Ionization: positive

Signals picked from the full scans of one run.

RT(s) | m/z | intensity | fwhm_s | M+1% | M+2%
252 | 664.907 | 4.0e4 | 1 | 108 | -
252 | 676.741 | 4.0e4 | 2 | - | -
252 | 580.943 | 3.9e4 | 2 | - | -
252 | 805.704 | 3.8e4 | 2 | - | -
252 | 664.092 | 3.7e4 | 2 | - | -
252 | 674.100 | 3.6e4 | 1 | 153 | -
252 | 579.484 | 3.5e4 | 2 | - | -
252 | 805.900 | 3.1e4 | 2 | - | -
252 | 585.637 | 3.1e4 | 2 | - | -
252 | 667.418 | 3.0e4 | 1 | - | -
252 | 669.740 | 2.9e4 | 2 | - | -
252 | 669.387 | 2.6e4 | 1 | - | -
252 | 583.485 | 2.5e4 | 2 | - | -
252 | 673.249 | 2.4e4 | 2 | - | -
252 | 581.929 | 7.4e4 | 2 | - | -
252 | 682.419 | 7.4e4 | 3 | 81 | -
252 | 587.512 | 7.2e4 | 2 | - | -
252 | 588.220 | 6.9e4 | 2 | - | -
252 | 675.914 | 6.1e4 | 2 | 84 | -
252 | 588.360 | 5.9e4 | 2 | - | -
252 | 683.251 | 5.8e4 | 2 | - | -
252 | 582.640 | 5.8e4 | 2 | - | -
252 | 586.947 | 5.5e4 | 2 | - | -
252 | 580.510 | 4.7e4 | 2 | - | -
252 | 588.930 | 4.4e4 | 1 | - | -
252 | 581.649 | 4.4e4 | 2 | - | -
252 | 587.094 | 4.2e4 | 2 | - | -
252 | 678.921 | 4.1e4 | 5 | - | -
252 | 582.501 | 4.1e4 | 2 | - | -
252 | 588.077 | 4.0e4 | 2 | - | -
252 | 589.071 | 3.9e4 | 1 | - | -
252 | 815.301 | 3.9e4 | 2 | - | -
252 | 585.219 | 3.8e4 | 2 | - | -
252 | 675.600 | 3.5e4 | 2 | - | -
252 | 814.309 | 3.4e4 | 2 | - | -
252 | 683.586 | 3.4e4 | 2 | - | -
252 | 815.500 | 3.3e4 | 2 | 67 | -
252 | 679.748 | 3.2e4 | 2 | - | -
252 | 584.635 | 3.2e4 | 2 | - | -
252 | 690.258 | 3.0e4 | 2 | 130 | -
252 | 806.297 | 3.0e4 | 2 | - | -
252 | 601.347 | 2.5e4 | 3 | - | -
252 | 814.710 | 2.4e4 | 2 | - | -
252 | 589.634 | 2.3e4 | 1 | - | -
252 | 589.486 | 2.1e4 | 1 | - | -
252 | 594.652 | 7.2e4 | 2 | - | -
252 | 689.762 | 7.0e4 | 2 | 62 | -
252 | 682.425 | 7.0e4 | 2 | 86 | -
252 | 594.798 | 6.9e4 | 2 | - | -
252 | 581.358 | 6.5e4 | 2 | - | -
252 | 681.602 | 6.2e4 | 2 | 63 | -
252 | 689.928 | 5.8e4 | 2 | - | -
252 | 681.766 | 5.8e4 | 2 | - | -
252 | 682.256 | 5.6e4 | 2 | 126 | -
252 | 690.756 | 5.6e4 | 2 | - | -
252 | 600.943 | 5.5e4 | 2 | - | -
252 | 587.368 | 5.1e4 | 2 | - | -
252 | 689.106 | 4.9e4 | 2 | 78 | -
252 | 586.803 | 4.8e4 | 2 | - | -
252 | 594.083 | 4.7e4 | 2 | - | -
252 | 593.099 | 4.3e4 | 2 | - | -
252 | 588.644 | 4.1e4 | 2 | - | -
252 | 587.944 | 3.9e4 | 2 | - | -
252 | 601.084 | 3.9e4 | 2 | - | -
252 | 595.217 | 3.8e4 | 2 | - | -
252 | 601.648 | 3.7e4 | 2 | 52 | 83
252 | 591.647 | 3.6e4 | 2 | - | -
252 | 590.799 | 3.5e4 | 2 | - | -
252 | 585.073 | 3.5e4 | 2 | - | -
252 | 585.793 | 3.5e4 | 2 | - | -
252 | 593.248 | 3.4e4 | 2 | - | -
252 | 596.950 | 3.4e4 | 2 | - | -
252 | 814.509 | 3.3e4 | 2 | - | -
252 | 591.492 | 3.2e4 | 2 | - | -
252 | 823.314 | 3.2e4 | 2 | - | -
252 | 597.790 | 3.2e4 | 2 | - | -
252 | 682.105 | 3.2e4 | 2 | - | -
252 | 604.349 | 3.1e4 | 2 | - | -
252 | 590.948 | 3.1e4 | 2 | - | -
252 | 592.951 | 3.0e4 | 2 | - | -
252 | 824.303 | 3.0e4 | 2 | - | -
252 | 688.762 | 2.6e4 | 1 | - | -
252 | 684.245 | 2.4e4 | 2 | - | -
252 | 595.642 | 2.3e4 | 2 | - | -
252 | 687.751 | 2.2e4 | 1 | - | -
252 | 694.256 | 2.1e4 | 2 | - | -
253 | 600.232 | 7.0e4 | 2 | - | -
253 | 594.508 | 6.7e4 | 2 | - | -
253 | 600.101 | 6.6e4 | 2 | - | -
253 | 606.662 | 6.6e4 | 2 | - | -
253 | 606.524 | 6.3e4 | 2 | - | -
253 | 599.950 | 5.7e4 | 2 | - | -
253 | 697.096 | 5.4e4 | 2 | 69 | -
253 | 600.373 | 4.9e4 | 2 | - | -
253 | 600.651 | 4.9e4 | 3 | - | -
253 | 704.432 | 4.2e4 | 2 | 87 | -
253 | 605.960 | 4.0e4 | 2 | - | -
253 | 696.270 | 3.8e4 | 2 | 97 | -
253 | 696.438 | 3.8e4 | 2 | 70 | -
253 | 601.499 | 3.7e4 | 2 | 54 | -
253 | 703.617 | 3.7e4 | 2 | 59 | -
253 | 688.937 | 3.7e4 | 2 | 109 | -
253 | 698.090 | 3.7e4 | 2 | - | -
253 | 605.676 | 3.6e4 | 1 | - | -
253 | 595.359 | 3.4e4 | 2 | - | -
253 | 599.530 | 3.3e4 | 2 | - | -
253 | 599.809 | 3.2e4 | 2 | - | -
253 | 832.117 | 3.0e4 | 2 | - | -
253 | 604.087 | 3.0e4 | 2 | - | -
253 | 601.224 | 3.0e4 | 2 | - | -
253 | 832.909 | 2.9e4 | 2 | - | -
253 | 841.917 | 2.7e4 | 2 | - | -
253 | 597.103 | 2.6e4 | 2 | - | -
253 | 607.939 | 2.6e4 | 2 | - | -
253 | 833.111 | 2.6e4 | 2 | - | -
253 | 705.431 | 2.6e4 | 2 | - | -
253 | 606.107 | 2.5e4 | 2 | - | -
253 | 608.501 | 2.3e4 | 2 | - | -
253 | 841.517 | 2.2e4 | 2 | - | -
253 | 596.799 | 2.2e4 | 1 | - | -
253 | 701.762 | 2.1e4 | 2 | - | -
253 | 705.114 | 2.1e4 | 3 | - | -
253 | 604.500 | 2.0e4 | 2 | - | -
253 | 833.309 | 1.9e4 | 2 | - | -
253 | 609.501 | 1.8e4 | 2 | - | -
253 | 842.113 | 1.8e4 | 2 | - | -
253 | 849.727 | 1.7e4 | 2 | - | -
253 | 606.381 | 6.1e4 | 2 | - | -
253 | 612.668 | 5.8e4 | 2 | - | -
253 | 607.089 | 5.8e4 | 2 | - | -
253 | 612.961 | 5.4e4 | 2 | - | -
253 | 697.268 | 5.3e4 | 2 | - | -
253 | 613.518 | 4.6e4 | 2 | - | -
253 | 605.809 | 4.2e4 | 3 | - | -
253 | 606.807 | 4.1e4 | 2 | - | -
253 | 607.371 | 4.1e4 | 2 | - | -
253 | 607.805 | 4.0e4 | 2 | - | -
253 | 619.107 | 3.9e4 | 2 | - | -
253 | 711.773 | 3.8e4 | 2 | 51 | -
253 | 613.660 | 3.8e4 | 2 | - | -
253 | 612.110 | 3.6e4 | 2 | - | -
253 | 703.778 | 3.3e4 | 2 | 66 | -
253 | 613.234 | 3.3e4 | 2 | - | -
253 | 606.233 | 3.2e4 | 2 | - | -
253 | 697.928 | 3.0e4 | 2 | 113 | -
253 | 599.380 | 2.8e4 | 2 | - | -
253 | 609.653 | 2.8e4 | 2 | - | -
253 | 612.260 | 2.8e4 | 2 | - | -
253 | 616.507 | 2.7e4 | 2 | - | -
253 | 841.714 | 2.5e4 | 2 | - | -
253 | 607.502 | 2.5e4 | 2 | - | -
253 | 711.279 | 2.5e4 | 2 | 82 | -
253 | 711.123 | 2.4e4 | 2 | 85 | -
253 | 619.523 | 2.1e4 | 2 | - | -
253 | 615.812 | 2.1e4 | 2 | - | -
253 | 841.126 | 2.0e4 | 1 | - | -
253 | 850.516 | 1.9e4 | 2 | - | -
253 | 850.933 | 1.8e4 | 2 | - | -
253 | 840.721 | 1.7e4 | 2 | - | -
253 | 849.933 | 1.7e4 | 1 | - | -
253 | 612.810 | 6.4e4 | 2 | 49 | -
253 | 618.963 | 4.8e4 | 2 | 59 | -
253 | 619.816 | 4.4e4 | 2 | - | -
253 | 613.376 | 4.1e4 | 2 | - | -
253 | 619.666 | 4.0e4 | 2 | 40 | -
253 | 611.959 | 4.0e4 | 2 | - | -
253 | 606.946 | 3.8e4 | 2 | - | -
253 | 711.939 | 3.5e4 | 2 | - | -
253 | 704.266 | 2.8e4 | 3 | 165 | -
253 | 712.773 | 2.8e4 | 2 | - | -
253 | 618.820 | 2.7e4 | 2 | - | -
253 | 719.111 | 2.7e4 | 2 | 79 | -
253 | 719.279 | 2.7e4 | 2 | 54 | -
253 | 614.227 | 2.5e4 | 2 | - | -
253 | 614.370 | 2.5e4 | 2 | - | -
253 | 616.660 | 2.5e4 | 2 | - | -
253 | 615.964 | 2.4e4 | 2 | - | -
253 | 850.729 | 2.3e4 | 2 | - | -
253 | 859.523 | 2.2e4 | 1 | - | -
253 | 718.281 | 2.1e4 | 2 | - | -
253 | 620.378 | 2.0e4 | 2 | - | -
253 | 610.107 | 1.9e4 | 2 | - | -
253 | 622.952 | 1.9e4 | 2 | - | -
253 | 610.653 | 1.9e4 | 2 | - | -
253 | 849.523 | 1.8e4 | 2 | - | -
253 | 617.508 | 1.8e4 | 1 | - | -
253 | 719.941 | 1.7e4 | 2 | 85 | -
253 | 720.103 | 1.7e4 | 2 | - | -
253 | 623.359 | 1.6e4 | 2 | - | -
253 | 620.092 | 1.6e4 | 2 | - | -
253 | 113.963 | 1.5e4 | 89 | - | -
253 | 617.208 | 1.4e4 | 2 | - | -
254 | 626.100 | 3.1e4 | 2 | - | -
254 | 625.530 | 3.0e4 | 2 | - | -
254 | 631.676 | 2.8e4 | 2 | 45 | -
254 | 624.682 | 2.8e4 | 2 | - | -
254 | 625.248 | 2.6e4 | 2 | - | -
254 | 625.815 | 2.5e4 | 2 | - | -
254 | 625.112 | 2.4e4 | 2 | - | -
254 | 726.449 | 2.2e4 | 2 | 91 | -
254 | 625.670 | 2.2e4 | 2 | - | -
254 | 726.618 | 2.2e4 | 2 | - | -
254 | 630.828 | 2.1e4 | 2 | - | -
254 | 626.242 | 2.0e4 | 2 | - | -
254 | 624.537 | 1.9e4 | 2 | - | -
254 | 618.533 | 1.8e4 | 2 | - | -
254 | 727.281 | 1.7e4 | 2 | - | -
254 | 727.446 | 1.7e4 | 2 | - | -
254 | 725.630 | 1.5e4 | 1 | - | -
254 | 867.339 | 1.4e4 | 1 | - | -
254 | 868.329 | 1.4e4 | 2 | - | -
254 | 255.945 | 1.3e4 | 13 | - | -
254 | 631.824 | 2.9e4 | 2 | - | -
254 | 631.537 | 2.9e4 | 2 | - | -
254 | 625.956 | 2.5e4 | 2 | - | -
254 | 637.828 | 2.4e4 | 2 | - | -
254 | 630.974 | 2.1e4 | 2 | - | -
254 | 624.821 | 2.1e4 | 2 | - | -
254 | 626.661 | 2.0e4 | 2 | - | -
254 | 632.389 | 2.0e4 | 2 | - | -
254 | 632.240 | 2.0e4 | 2 | - | -
254 | 631.969 | 2.0e4 | 2 | - | -
254 | 631.392 | 1.9e4 | 2 | - | -
254 | 638.538 | 1.8e4 | 2 | - | -
254 | 733.952 | 1.8e4 | 2 | - | -
254 | 638.826 | 1.8e4 | 2 | - | -
254 | 631.123 | 1.6e4 | 1 | - | -
254 | 741.123 | 1.4e4 | 2 | - | -
254 | 733.136 | 1.3e4 | 2 | - | -
254 | 734.788 | 1.3e4 | 2 | - | -
254 | 634.825 | 1.3e4 | 2 | - | -
254 | 637.682 | 1.2e4 | 2 | - | -
254 | 566.475 | 1.0e4 | 3 | - | -
254 | 638.681 | 2.4e4 | 2 | - | -
254 | 637.979 | 2.4e4 | 2 | - | -
254 | 638.110 | 1.9e4 | 2 | - | -
254 | 644.127 | 1.7e4 | 2 | - | -
254 | 644.829 | 1.5e4 | 2 | - | -
254 | 561.227 | 1.3e4 | 2 | - | -
254 | 885.941 | 1.2e4 | 2 | - | -
254 | 755.965 | 1.1e4 | 2 | - | -
254 | 272.933 | 9.3e3 | 16 | - | -
254 | 644.257 | 1.8e4 | 2 | - | -
254 | 650.547 | 1.4e4 | 2 | - | -
254 | 651.256 | 9.5e3 | 1 | - | -
254 | 571.485 | 8.9e3 | 1 | - | -
254 | 650.974 | 8.8e3 | 2 | - | -
254 | 577.605 | 8.2e3 | 1 | - | -
254 | 576.986 | 7.7e3 | 1 | - | -
255 | 656.838 | 1.1e4 | 2 | - | -
255 | 656.988 | 1.0e4 | 2 | - | -
255 | 650.692 | 9.3e3 | 2 | - | -
255 | 656.700 | 9.2e3 | 2 | - | -
255 | 662.990 | 7.4e3 | 2 | - | -
255 | 609.873 | 5.9e3 | 1 | - | -
256 | 247.247 | 2.0e4 | 2 | - | -
256 | 929.314 | 9.1e3 | 3 | - | -
257 | 479.142 | 2.9e4 | 3 | 19 | 103
257 | 185.115 | 5.0e3 | 3 | - | -
258 | 202.215 | 1.1e4 | 2 | - | -
258 | 290.072 | 9.7e3 | 4 | - | -
258 | 236.999 | 5.2e3 | 4 | - | -
259 | 261.110 | 4.6e4 | 3 | - | -
260 | 237.002 | 5.1e3 | 3 | - | -
261 | 758.573 | 5.7e3 | 4 | - | -
261 | 199.183 | 1.0e4 | 1 | - | -
261 | 262.236 | 1.1e4 | 3 | - | -
263 | 488.296 | 7.2e3 | 2 | - | -
263 | 412.285 | 2.8e4 | 2 | 29 | 21
263 | 430.295 | 2.1e4 | 2 | 23 | -
263 | 252.633 | 1.5e4 | 3 | 31 | -
263 | 504.263 | 9.9e3 | 2 | 29 | -
263 | 252.636 | 1.5e4 | 2 | 30 | -
264 | 231.907 | 6.9e3 | 7 | - | -
265 | 246.151 | 2.3e4 | 4 | 16 | -
265 | 216.101 | 5.5e3 | 2 | - | -
266 | 141.958 | 5.8e3 | 24 | - | -
267 | 143.996 | 3.2e4 | 77 | - | -
269 | 901.705 | 5.9e3 | 3 | - | -
269 | 901.831 | 6.3e3 | 3 | - | -
270 | 901.959 | 6.1e3 | 4 | - | -
270 | 177.954 | 5.1e3 | 71 | - | -
271 | 298.044 | 4.0e4 | 2 | - | -
271 | 318.879 | 1.4e4 | 3 | - | -
271 | 231.908 | 1.0e4 | 22 | - | -
271 | 280.096 | 6.2e3 | 2 | - | -
271 | 273.955 | 6.1e3 | 5 | - | -
271 | 255.942 | 1.4e4 | 9 | - | -
271 | 927.215 | 6.2e3 | 4 | - | -
272 | 927.344 | 7.2e3 | 4 | - | -
272 | 927.468 | 6.0e3 | 3 | - | -
274 | 557.220 | 9.9e3 | 2 | 49 | -
275 | 160.986 | 8.3e3 | 106 | - | -
277 | 287.173 | 7.2e3 | 2 | - | -
278 | 367.135 | 7.5e3 | 2 | - | -
278 | 218.151 | 5.6e3 | 19 | - | -
278 | 272.933 | 8.4e3 | 6 | - | -
279 | 255.945 | 1.3e4 | 12 | - | -
279 | 250.177 | 1.1e4 | 6 | 15 | -
280 | 279.092 | 1.1e4 | 43 | - | -
280 | 301.074 | 5.2e3 | 61 | - | -
282 | 271.188 | 1.1e4 | 3 | 12 | -
283 | 225.195 | 4.9e4 | 2 | - | -
284 | 158.027 | 2.8e4 | 135 | - | -
284 | 292.153 | 2.0e4 | 2 | 15 | -
285 | 215.093 | 5.7e3 | 50 | - | -
286 | 156.041 | 9.7e3 | 124 | - | -
286 | 236.999 | 6.5e3 | 42 | - | -
286 | 165.046 | 7.0e3 | 121 | 20 | -
287 | 255.942 | 1.2e4 | 1 | - | -
287 | 359.289 | 5.2e3 | 2 | - | -
288 | 260.166 | 1.0e4 | 3 | - | -
288 | 272.936 | 8.1e3 | 3 | - | -
289 | 130.966 | 2.8e4 | 107 | - | -
290 | 373.273 | 6.4e4 | 2 | 21 | 3
290 | 244.638 | 2.5e4 | 2 | 28 | -
290 | 224.124 | 2.1e4 | 2 | 29 | -
290 | 447.241 | 1.4e4 | 2 | 26 | -
290 | 431.275 | 1.2e4 | 2 | 25 | -
290 | 233.130 | 1.1e4 | 2 | - | -
290 | 493.246 | 1.0e4 | 2 | 26 | -
290 | 235.630 | 9.3e3 | 2 | - | -
290 | 488.269 | 6.4e3 | 3 | - | -
290 | 337.251 | 6.0e3 | 2 | - | -
290 | 226.625 | 5.7e3 | 3 | - | -
290 | 353.157 | 5.3e3 | 3 | - | -
292 | 309.131 | 9.6e3 | 3 | 17 | -
292 | 128.019 | 9.7e3 | 123 | - | -
293 | 208.943 | 6.7e3 | 105 | - | -
293 | 255.942 | 1.3e4 | 4 | - | -
294 | 272.933 | 9.3e3 | 20 | - | -
294 | 123.040 | 1.4e4 | 125 | - | -
294 | 158.961 | 1.2e4 | 115 | - | -
294 | 299.183 | 2.9e4 | 3 | 14 | -
294 | 128.951 | 1.4e4 | 123 | - | -
294 | 414.299 | 9.2e3 | 3 | 24 | -
295 | 139.018 | 6.5e3 | 122 | - | -
295 | 230.246 | 7.5e4 | 3 | 13 | -
297 | 82.014 | 6.6e3 | 123 | - | -
298 | 344.218 | 5.7e3 | 2 | - | -
299 | 605.550 | 5.8e3 | 42 | - | -
299 | 288.287 | 1.7e4 | 2 | 15 | -
299 | 385.303 | 6.4e3 | 2 | - | -
300 | 97.992 | 4.5e4 | 107 | - | -
300 | 142.976 | 3.7e4 | 124 | - | -
300 | 279.092 | 7.9e3 | 4 | - | -
301 | 298.043 | 3.7e4 | 1 | - | -
301 | 241.981 | 2.0e4 | 3 | - | -
301 | 316.055 | 1.5e4 | 2 | - | -
301 | 318.878 | 1.2e4 | 1 | - | -
301 | 231.908 | 9.1e3 | 22 | - | -
301 | 273.953 | 5.7e3 | 59 | - | -
301 | 214.090 | 5.0e4 | 135 | - | -
301 | 414.299 | 3.7e4 | 2 | 21 | -
301 | 167.013 | 1.8e4 | 122 | - | -
301 | 255.945 | 1.5e4 | 17 | - | -
301 | 184.002 | 1.4e4 | 115 | - | -
301 | 151.035 | 7.1e3 | 120 | - | -
301 | 488.268 | 6.4e3 | 3 | 30 | -
301 | 472.301 | 5.6e3 | 3 | - | -
302 | 254.249 | 8.8e3 | 2 | - | -
302 | 126.990 | 5.4e3 | 62 | - | -
304 | 200.236 | 4.4e4 | 2 | 13 | -
306 | 288.291 | 5.3e4 | 3 | 20 | -
306 | 244.264 | 6.1e3 | 2 | - | -
306 | 491.230 | 3.8e4 | 2 | 22 | 52
306 | 215.158 | 3.5e4 | 3 | - | -
306 | 535.206 | 1.7e4 | 2 | 24 | 107
307 | 255.942 | 1.3e4 | 3 | - | -
307 | 318.106 | 1.2e4 | 3 | 14 | 47
307 | 218.151 | 5.6e3 | 59 | - | -
308 | 254.246 | 1.1e4 | 3 | 24 | -
308 | 272.933 | 8.4e3 | 3 | - | -
309 | 214.252 | 1.1e4 | 3 | 15 | -
309 | 185.114 | 7.5e3 | 119 | - | -
310 | 272.936 | 9.3e3 | 2 | - | -
310 | 350.988 | 7.2e3 | 3 | - | -
310 | 236.999 | 5.3e3 | 5 | - | -
310 | 348.987 | 5.9e3 | 4 | - | -
311 | 239.966 | 9.5e3 | 123 | - | -
312 | 279.092 | 8.6e3 | 15 | - | -
312 | 288.287 | 7.5e3 | 2 | - | -
312 | 256.299 | 6.7e3 | 3 | 20 | -
313 | 272.933 | 8.2e3 | 4 | - | -
313 | 228.267 | 7.5e3 | 4 | - | -
313 | 230.246 | 3.2e4 | 3 | 15 | -
314 | 344.280 | 1.9e4 | 2 | 17 | -
315 | 112.978 | 1.2e4 | 124 | - | -
315 | 272.936 | 9.1e3 | 18 | - | -
317 | 238.216 | 6.2e3 | 3 | - | -
317 | 839.868 | 6.3e3 | 3 | - | -
317 | 110.008 | 1.7e4 | 123 | - | -
317 | 839.661 | 9.3e3 | 3 | - | -
317 | 839.262 | 8.4e3 | 3 | 20 | -
317 | 839.859 | 5.8e3 | 3 | - | -
317 | 846.853 | 5.6e3 | 4 | - | -
317 | 847.249 | 5.2e3 | 4 | - | -
317 | 839.464 | 1.1e4 | 3 | - | -
317 | 847.057 | 6.6e3 | 3 | - | -
319 | 280.263 | 3.5e4 | 2 | 17 | -
